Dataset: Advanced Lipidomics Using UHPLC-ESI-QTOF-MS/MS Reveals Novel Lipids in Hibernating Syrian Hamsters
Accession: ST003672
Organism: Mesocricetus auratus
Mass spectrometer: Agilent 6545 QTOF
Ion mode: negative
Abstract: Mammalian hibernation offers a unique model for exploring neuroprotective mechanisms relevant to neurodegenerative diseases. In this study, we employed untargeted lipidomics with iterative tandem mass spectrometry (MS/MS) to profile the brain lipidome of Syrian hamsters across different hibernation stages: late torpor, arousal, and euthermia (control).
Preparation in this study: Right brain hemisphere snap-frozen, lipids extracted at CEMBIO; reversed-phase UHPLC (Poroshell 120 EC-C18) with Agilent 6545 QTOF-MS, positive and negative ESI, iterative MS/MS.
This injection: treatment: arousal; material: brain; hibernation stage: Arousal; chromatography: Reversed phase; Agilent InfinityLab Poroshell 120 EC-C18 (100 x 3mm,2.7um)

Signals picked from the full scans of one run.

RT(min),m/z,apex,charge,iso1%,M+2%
8.20,758.541,1.2e3,-,-,-
8.20,1174.534,8.0e2,-,-,-
8.21,761.539,1.6e3,1,59,-
8.21,873.523,1.2e3,-,-,-
8.22,737.511,1.8e3,-,-,-
8.22,517.297,1.5e3,-,-,-
8.22,776.522,1.3e3,1,49,-
8.24,119.923,2.2e3,-,-,-
8.24,521.274,1.8e3,-,-,-
8.27,608.525,2.6e3,1,48,-
8.28,101.933,2.5e3,-,-,-
8.28,223.020,1.6e3,-,-,-
8.28,102.974,8.9e2,-,-,-
8.28,352.998,8.4e2,-,-,-
8.29,593.019,1.8e3,-,-,-
8.29,887.570,9.2e2,-,-,-
8.29,611.499,7.7e2,1,54,-
8.30,934.589,1.2e3,-,-,-
8.30,116.972,1.1e3,-,-,-
8.30,492.970,8.1e2,-,-,-
8.30,439.319,8.0e2,-,-,-
8.31,837.548,4.3e3,1,51,15
8.31,146.967,1.4e3,-,-,-
8.31,675.021,9.6e2,-,-,-
8.31,170.968,7.7e2,-,-,-
8.32,941.003,5.1e3,1,21,-
8.33,854.590,2.9e3,1,41,-
8.33,347.010,2.4e3,-,-,-
8.33,439.321,9.4e2,-,-,-
8.34,511.016,2.1e3,-,-,-
8.34,147.004,1.8e3,-,-,-
8.34,1006.009,1.3e3,-,-,-
8.34,847.556,1.3e3,-,-,-
8.34,429.013,1.2e3,-,-,-
8.34,172.830,1.1e3,-,-,-
8.34,168.835,1.0e3,-,-,-
8.34,158.938,1.2e3,-,-,-
8.35,143.991,1.7e3,-,-,-
8.35,551.012,9.7e2,-,-,-
8.36,170.832,1.3e3,-,-,-
8.37,228.938,1.5e3,-,-,-
8.37,182.970,1.4e3,-,-,-
8.38,860.591,2.4e3,-,-,-
8.38,180.974,1.4e3,-,-,-
8.38,345.014,9.7e2,-,-,-
8.39,804.575,5.7e3,1,54,17
8.39,469.026,1.9e3,-,-,-
8.39,790.537,1.4e3,1,47,-
8.39,471.280,1.2e3,-,-,-
8.39,482.428,1.2e3,-,-,-
8.40,878.602,5.5e3,1,51,-
8.41,861.594,1.2e3,1,46,-
8.41,582.369,1.0e3,-,-,-
8.41,968.593,8.1e2,-,-,-
8.42,822.525,2.2e3,1,55,-
8.42,904.528,1.2e3,-,-,-
8.43,623.273,7.7e2,-,-,-
8.44,889.615,1.2e3,-,-,-
8.44,768.553,1.1e3,-,-,-
8.44,509.375,1.1e3,-,-,-
8.44,481.425,2.9e3,-,-,-
8.44,476.408,1.4e3,-,-,-
8.45,622.270,1.9e3,-,-,-
8.45,519.288,1.4e3,-,-,-
8.45,704.273,1.3e3,-,-,-
8.45,792.552,1.2e3,1,51,-
8.45,892.472,1.1e3,1,63,-
8.45,482.297,1.0e3,-,-,-
8.45,994.526,7.8e2,-,-,-
8.46,831.496,1.6e3,-,-,-
8.46,1075.527,1.5e3,1,39,-
8.46,850.497,8.9e2,-,-,-
8.47,540.267,1.5e3,-,-,-
8.47,868.507,1.2e3,1,51,-
8.47,786.275,8.7e2,-,-,-
8.47,1032.513,8.0e2,1,55,-
8.48,682.291,1.4e3,1,35,-
8.48,936.513,1.2e3,-,-,-
8.48,804.471,1.1e3,-,-,-
8.48,1494.030,8.5e2,1,93,51
8.49,992.521,4.0e3,1,62,-
8.49,1074.523,2.3e3,-,-,-
8.49,600.288,1.5e3,1,33,-
8.49,518.295,1.1e3,-,-,-
8.49,950.510,1.0e3,1,58,-
8.49,764.294,1.0e3,-,-,-
8.49,844.491,8.9e2,1,70,-
8.49,926.504,7.7e2,1,54,-
8.49,842.590,5.3e3,1,57,18
8.49,854.510,2.9e3,1,49,-
8.49,867.593,1.8e3,-,-,-
8.49,925.597,8.5e2,-,-,-
8.49,1516.011,8.0e2,1,91,69
8.50,102.931,9.0e2,-,-,-
8.50,853.513,8.4e2,-,-,-
8.51,787.553,2.2e3,1,55,20
8.52,776.523,2.7e3,1,48,18
8.52,924.594,1.5e3,-,-,-
8.52,1156.525,9.4e2,-,-,-
8.53,866.590,3.1e3,-,-,-
8.53,771.521,1.6e3,-,-,-
8.54,889.640,1.0e3,-,-,-
8.54,455.278,1.1e3,-,-,-
8.54,948.593,8.3e2,1,57,-
8.56,864.582,4.5e3,1,46,-
8.58,863.564,4.1e3,-,-,-
8.59,859.528,8.1e2,-,-,-
8.59,812.543,1.4e3,-,-,-
8.60,836.543,3.0e3,-,-,-
8.60,752.522,9.7e2,1,46,-
8.60,102.974,9.3e2,-,-,-
8.60,776.580,7.8e2,-,-,-
8.61,890.602,5.7e3,1,49,26
8.62,813.549,9.6e2,-,-,-
8.62,940.525,7.8e2,-,-,-
8.63,178.944,1.1e3,-,-,-
8.64,858.523,1.4e3,-,-,-
8.65,443.259,1.5e3,-,-,-
8.66,837.545,2.7e3,-,-,-
8.66,870.505,8.6e2,-,-,-
8.66,976.525,8.2e2,-,-,-
8.67,672.496,1.2e3,-,-,-
8.67,730.289,1.1e3,-,-,-
8.67,894.523,1.0e3,-,-,-
8.67,889.581,7.8e2,-,-,-
8.68,937.537,4.0e3,-,-,-
8.68,1018.536,3.7e3,1,51,-
8.68,962.527,1.1e3,-,-,-
8.68,790.310,1.0e3,-,-,-
8.68,918.595,7.8e2,-,-,-
8.69,1100.538,2.0e3,1,54,-
8.69,830.488,9.7e2,-,-,-
8.69,918.487,8.1e2,1,65,-
8.69,648.285,1.8e3,1,38,-
8.69,708.307,1.4e3,-,-,-
8.70,1516.117,1.6e3,1,94,50
8.70,938.537,1.4e3,-,-,-
8.70,187.097,1.3e3,-,-,-
8.70,566.283,1.2e3,-,-,-
8.70,626.304,1.2e3,-,-,-
8.70,1044.530,7.7e2,1,65,-
8.71,824.585,2.9e3,-,-,-
8.71,880.525,2.3e3,1,43,18
8.71,824.510,1.4e3,1,54,-
8.71,1070.594,8.7e2,-,-,-
8.71,1048.804,8.7e2,1,62,-
8.71,1182.540,7.7e2,-,-,-
8.72,902.565,5.3e3,1,58,29
8.72,788.586,4.3e3,1,54,18
8.72,906.590,1.9e3,-,-,-
8.72,813.569,1.6e3,1,54,22
8.72,787.587,1.2e3,-,-,-
8.72,870.644,1.1e3,1,59,-
8.72,1034.789,1.0e3,-,-,-
8.72,855.593,9.6e2,-,-,-
8.72,232.170,7.8e2,-,-,-
8.72,1068.774,7.7e2,1,79,-
8.73,468.281,4.0e3,-,-,-
8.73,827.601,4.0e3,-,-,-
8.73,874.534,3.4e3,1,52,-
8.73,768.580,1.5e3,1,43,-
8.73,857.514,1.4e3,-,-,-
8.73,1020.773,1.1e3,1,95,-
8.73,1054.758,8.8e2,1,49,-
8.73,816.550,8.3e2,1,54,-
8.73,1020.541,7.8e2,-,-,-
8.74,966.610,3.3e3,1,53,-
8.74,904.617,2.3e3,-,-,-
8.74,988.591,2.2e3,1,55,21
8.74,822.516,1.4e3,1,48,-
8.74,840.557,9.5e2,1,58,-
8.74,804.547,8.4e2,-,-,-
8.74,863.610,3.1e3,1,40,-
8.74,825.584,1.5e3,-,-,-
8.74,862.517,9.8e2,-,-,-
8.74,132.922,8.4e2,-,-,-
8.74,1112.582,8.1e2,1,57,-
8.75,764.522,4.7e3,-,-,-
8.75,681.530,1.2e3,-,-,-
8.75,876.530,1.1e3,-,-,-
8.75,907.592,8.6e2,-,-,-
8.75,806.987,8.6e2,-,-,-
8.76,826.551,1.3e3,-,-,-
8.76,905.621,1.2e3,-,-,-
8.77,862.607,5.1e3,-,-,-
8.77,846.526,1.1e3,1,49,51
8.78,765.526,2.2e3,-,-,-
8.79,185.118,8.0e2,-,-,-
8.79,850.594,9.1e2,-,-,-
8.80,470.277,3.1e3,-,-,-
8.80,830.516,1.9e3,-,-,-
8.84,831.530,1.1e3,-,-,-
8.84,228.938,8.5e2,-,-,-
8.87,158.974,1.9e3,-,-,-
8.87,538.510,1.0e3,-,-,-
8.88,652.503,1.4e3,-,-,-
8.88,1051.527,1.1e3,1,43,-
8.88,668.455,1.1e3,-,-,-
8.88,704.274,1.0e3,-,-,-
8.88,616.430,9.7e2,1,41,91
8.88,669.458,8.9e2,-,-,-
8.88,1119.260,8.2e2,1,73,-
8.89,1116.260,1.5e3,1,96,89
8.89,313.077,2.9e3,-,-,-
8.89,621.523,2.0e3,-,-,-
8.89,622.271,1.5e3,1,36,-
8.89,807.496,1.2e3,-,-,-
8.89,600.288,1.2e3,1,43,-
8.89,697.495,9.3e2,-,-,-
8.89,682.291,8.5e2,-,-,-
8.90,968.521,3.0e3,1,51,21
8.90,540.267,1.2e3,1,32,-
8.90,696.486,1.1e3,-,-,-
8.91,887.521,3.3e3,1,35,-
8.91,1050.523,1.9e3,-,-,-
8.91,715.973,1.7e3,-,-,-
8.91,780.515,1.5e3,-,-,-
8.91,728.521,1.3e3,1,46,-
8.91,820.775,1.1e3,1,61,-
8.91,149.009,1.0e3,-,-,-
8.91,792.745,9.2e2,1,68,-
8.92,752.522,2.8e3,-,-,-
8.92,912.519,1.1e3,-,-,-
8.92,602.511,9.5e2,-,-,-
8.92,814.695,8.8e2,-,-,-
8.92,297.046,7.9e2,-,-,-
8.93,314.079,7.8e2,-,-,-
8.94,239.060,4.9e3,-,-,-
8.94,165.040,2.2e3,-,-,-
8.94,171.102,1.4e3,-,-,-
8.94,826.594,8.9e2,-,-,-
8.94,753.526,1.5e3,1,38,-
8.94,241.056,8.4e2,-,-,-
8.95,240.060,1.2e3,-,-,-
8.96,890.600,1.0e3,-,-,-
8.96,831.512,8.4e2,-,-,-
8.97,1057.602,8.9e2,-,-,-
8.98,1117.623,1.9e3,1,73,24
8.98,624.505,1.6e3,-,-,-
8.98,726.505,1.5e3,-,-,-
8.98,979.611,1.4e3,-,-,-
8.99,893.597,2.7e3,-,-,-
8.99,171.065,1.8e3,-,-,-
8.99,644.501,1.1e3,-,-,-
8.99,1061.613,9.4e2,1,50,-
8.99,872.540,9.4e2,-,-,-
8.99,848.584,8.2e2,-,-,-
8.99,1035.620,4.7e3,1,54,20
8.99,765.567,1.9e3,-,-,-
8.99,853.566,1.1e3,1,47,-
8.99,847.570,1.0e3,-,-,-
8.99,1520.209,8.5e2,1,88,-
9.00,774.543,4.8e3,-,-,-
9.00,815.606,4.0e3,1,52,-
9.00,747.520,2.4e3,-,-,-
9.00,975.599,1.6e3,1,45,-
9.00,715.575,1.2e3,1,44,-
9.00,495.441,1.1e3,1,37,-
9.01,790.539,4.9e3,1,48,-
9.01,766.539,3.2e3,1,53,-
9.01,811.593,1.7e3,-,-,-
9.01,897.609,1.7e3,1,44,-
9.01,894.600,1.2e3,-,-,-
9.01,814.607,1.1e3,-,-,-
9.01,916.529,7.8e2,-,-,-
9.02,842.590,1.2e3,1,70,-
9.04,294.179,9.4e2,-,-,-
9.06,154.947,1.4e3,-,-,-
9.07,896.560,1.5e3,-,-,-
9.07,1523.172,1.2e3,1,110,50
9.07,915.457,9.1e2,1,56,-
9.07,770.529,8.5e2,-,-,-
9.07,890.556,8.3e2,-,-,-
9.07,834.456,7.7e2,-,-,-
9.08,877.585,1.3e3,-,-,-
9.08,978.563,1.0e3,-,-,-
9.08,1121.590,9.3e2,-,-,-
9.09,877.553,1.2e3,-,-,-
9.09,1039.587,2.5e3,1,36,-
9.09,833.452,1.8e3,-,-,-
9.09,1608.139,1.0e3,1,90,59
9.09,730.471,1.0e3,-,-,-
9.10,818.572,4.2e3,1,44,13
9.10,850.534,1.2e3,1,57,-
9.11,1483.091,2.2e3,-,-,-
9.11,768.532,2.0e3,1,47,-
9.11,1526.136,1.8e3,1,106,45
9.11,718.538,9.4e2,1,53,-
9.12,817.573,1.2e3,-,-,-
9.12,801.564,1.2e3,-,-,-
9.12,811.471,8.9e2,-,-,-
9.12,102.974,8.5e2,-,-,-
9.12,897.564,8.3e2,1,67,-
9.12,1077.543,8.2e2,-,-,-
9.12,523.330,7.8e2,-,-,-
9.13,1564.091,1.1e3,1,84,-
9.14,832.535,3.9e3,-,-,-
9.14,1482.088,2.3e3,-,-,-
9.14,729.468,2.1e3,-,-,-
9.14,1484.094,1.2e3,1,41,-
9.14,1498.061,7.8e2,1,94,-
9.14,1038.584,4.5e3,-,-,-
9.14,900.574,2.2e3,-,-,-
9.14,1120.587,1.8e3,-,-,-
9.14,639.567,1.1e3,1,56,-
9.15,856.528,3.0e3,1,51,-
9.15,410.279,2.5e3,-,-,-
9.16,768.598,2.3e3,-,-,-
9.16,888.622,1.6e3,1,68,-
9.16,708.307,8.9e2,-,-,-
9.16,804.575,8.3e2,-,-,-
9.17,868.607,4.6e3,1,54,-
9.17,995.540,1.6e3,1,50,-
9.17,860.543,1.4e3,-,-,-
9.17,938.532,1.1e3,1,51,33
9.17,695.546,7.8e2,-,-,-
9.18,838.559,3.8e3,1,56,-
9.18,421.297,1.3e3,-,-,-
9.18,833.520,1.2e3,-,-,-
9.18,846.509,9.5e2,-,-,-
9.18,157.122,8.2e2,-,-,-
9.19,1076.540,1.6e3,-,-,-
9.19,566.283,1.3e3,-,-,-
9.19,769.601,1.3e3,-,-,-
9.19,687.543,1.2e3,-,-,-
9.19,626.303,8.9e2,1,39,-
9.19,760.527,2.2e3,1,55,-
9.19,648.286,1.4e3,-,-,-
9.19,628.549,7.8e2,-,-,-
9.20,994.536,2.9e3,-,-,-
9.20,149.978,9.7e2,-,-,-
9.20,866.570,8.2e2,1,61,-
9.20,1020.535,7.8e2,-,-,-
9.21,950.611,1.3e3,1,65,-
9.22,396.392,3.0e3,1,19,-
9.22,221.154,8.1e2,-,-,-
9.24,813.606,2.6e3,1,25,-
9.24,811.605,1.4e3,-,-,-
9.24,772.590,1.1e3,-,-,-
9.24,886.570,8.3e2,1,61,-
9.24,762.564,5.9e3,1,51,42
9.25,975.612,2.9e3,1,35,-
9.25,1508.103,8.6e2,1,84,-
9.26,812.604,5.1e3,-,-,-
9.26,840.579,3.9e3,1,49,-
9.26,795.615,8.3e2,-,-,-
9.28,974.609,4.1e3,-,-,-
9.28,213.058,1.8e3,-,-,-
9.28,866.597,8.8e2,-,-,-
9.29,1056.612,1.5e3,1,71,-
9.30,837.486,1.2e3,-,-,-
9.31,822.570,1.2e3,-,-,-
9.31,846.791,1.1e3,-,-,-
9.31,590.512,9.7e2,-,-,-
9.31,644.444,7.9e2,-,-,-
9.32,858.548,1.8e3,-,-,-
9.33,581.394,1.3e3,-,-,-
9.33,840.710,1.3e3,-,-,-
9.34,647.539,3.5e3,-,-,-
9.34,582.525,1.5e3,1,44,-
9.34,646.551,9.6e2,-,-,-
9.34,608.524,2.4e3,1,54,-
9.34,673.499,1.1e3,1,59,-
9.36,854.726,9.1e2,-,-,-
9.37,843.588,1.8e3,-,-,-
9.37,744.554,1.6e3,1,53,-
9.37,756.487,1.3e3,-,-,-
9.37,798.580,9.2e2,-,-,-
9.38,1660.169,2.7e3,-,-,-
9.38,690.507,1.7e3,1,50,-
9.38,924.588,8.8e2,-,-,-
9.38,530.465,7.9e2,-,-,-
9.39,621.473,5.3e3,-,-,-
9.39,774.543,4.9e3,-,-,-
9.39,507.353,2.2e3,-,-,-
9.39,822.570,1.6e3,-,-,-
9.40,794.547,3.0e3,1,50,42
9.40,1661.172,3.0e3,1,49,-
9.40,904.574,9.1e2,-,-,-
9.41,775.546,2.7e3,-,-,-
9.41,916.569,1.3e3,-,-,-
9.41,172.956,1.2e3,-,-,-
9.41,859.550,9.2e2,-,-,-
9.44,755.483,2.9e3,-,-,-
9.44,876.549,1.6e3,-,-,-
9.44,985.599,8.9e2,-,-,-
9.44,998.573,1.0e3,-,-,-
9.45,958.551,8.3e2,-,-,-
9.46,859.468,2.4e3,1,45,17
9.46,751.547,1.6e3,-,-,-
9.47,1147.605,1.2e3,1,48,-
9.47,925.591,1.2e3,-,-,-
9.47,918.620,8.3e2,-,-,-
9.49,810.526,1.8e3,-,-,-
9.49,848.541,1.4e3,1,53,-
9.49,941.471,1.3e3,-,-,-
9.49,882.546,1.1e3,-,-,-
9.49,922.575,2.0e3,1,63,-
9.49,1004.577,1.2e3,1,67,42
9.51,1146.602,2.2e3,-,-,-
